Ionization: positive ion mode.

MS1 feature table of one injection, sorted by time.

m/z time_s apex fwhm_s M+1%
618.606 921 3.3e1 4 -
588.544 921 2.7e1 4 -
520.495 921 2.5e1 4 -
633.615 921 1.6e1 3 -
188.984 921 1.5e1 3 -
728.669 921 9.1e0 5 -
510.505 922 3.4e1 5 42
546.498 922 2.1e1 4 -
113.966 922 1.9e1 4 -
102.133 922 1.8e1 8 -
527.531 922 1.4e1 4 -
524.521 922 3.7e1 3 -
606.604 922 3.3e1 4 -
632.620 922 3.3e1 3 -
687.651 922 1.3e1 4 -
124.965 922 1.0e1 5 -
634.625 923 3.6e1 15 -
582.589 923 2.8e1 7 -
256.918 923 2.6e1 9 -
715.202 923 1.7e1 8 -
157.089 923 7.1e0 5 -
111.858 923 6.6e0 5 -
145.961 923 4.3e1 11 -
520.489 923 2.7e1 5 -
638.662 923 2.5e1 3 -
609.613 923 2.4e1 6 -
507.278 923 2.4e1 5 -
572.520 923 2.0e1 6 -
612.633 923 1.7e1 4 -
511.497 923 1.7e1 5 -
672.640 923 1.6e1 3 -
665.674 923 1.6e1 4 -
383.263 923 7.1e0 3 -
404.805 923 5.1e0 6 -
620.614 924 3.2e1 8 -
338.345 924 2.9e1 11 -
482.473 924 2.2e1 3 -
649.624 924 1.8e1 6 -
927.219 924 1.5e1 6 -
125.974 924 1.4e1 3 -
188.980 924 1.2e1 5 -
639.164 924 8.1e0 5 -
566.559 924 3.9e1 5 -
528.553 924 1.5e1 4 -
649.631 924 1.4e1 4 -
592.593 925 3.4e1 6 -
637.640 925 2.5e1 6 -
558.505 925 1.6e1 6 -
185.995 925 1.3e1 7 -
518.469 925 1.3e1 4 -
627.560 925 7.1e0 5 -
115.968 925 4.4e1 10 -
566.569 925 4.2e1 6 -
578.559 925 3.4e1 5 -
602.574 925 2.4e1 7 -
422.373 925 8.1e0 3 -
556.573 926 1.9e1 8 -
580.591 926 4.1e1 4 60
534.499 926 3.2e1 4 -
532.495 926 2.0e1 5 -
114.016 926 2.0e1 5 -
756.744 926 5.1e0 5 -
551.533 927 3.7e1 13 -
588.550 927 2.8e1 3 -
602.558 927 2.8e1 11 -
496.488 927 2.7e1 4 -
614.557 927 2.0e1 4 -
117.964 927 1.9e1 8 -
544.467 927 1.4e1 7 -
154.973 927 7.1e0 5 -
591.566 927 2.3e1 6 -
109.519 927 5.4e0 5 -
562.538 928 3.9e1 25 -
284.914 928 3.1e1 4 -
650.648 928 2.6e1 3 -
286.912 928 1.8e1 6 -
553.559 928 3.1e1 7 -
644.605 928 2.9e1 3 -
551.545 928 2.3e1 9 -
442.439 928 9.1e0 3 -
560.524 929 3.4e1 5 -
101.512 929 3.2e1 8 -
579.581 929 2.5e1 4 -
102.132 929 2.4e1 3 -
686.649 929 1.9e1 4 -
494.821 929 1.6e1 3 -
700.661 929 1.5e1 5 -
673.638 929 1.1e1 3 -
125.970 929 6.9e0 5 -
608.607 929 3.5e1 10 -
632.614 929 3.5e1 8 -
525.523 929 2.4e1 11 -
542.551 929 1.9e1 6 -
468.454 929 1.5e1 4 -
100.013 930 4.4e1 4 -
620.606 930 3.1e1 4 58
720.684 930 1.4e1 4 -
686.665 930 1.4e1 6 -
570.463 930 1.2e1 3 -
113.966 930 1.2e1 5 -
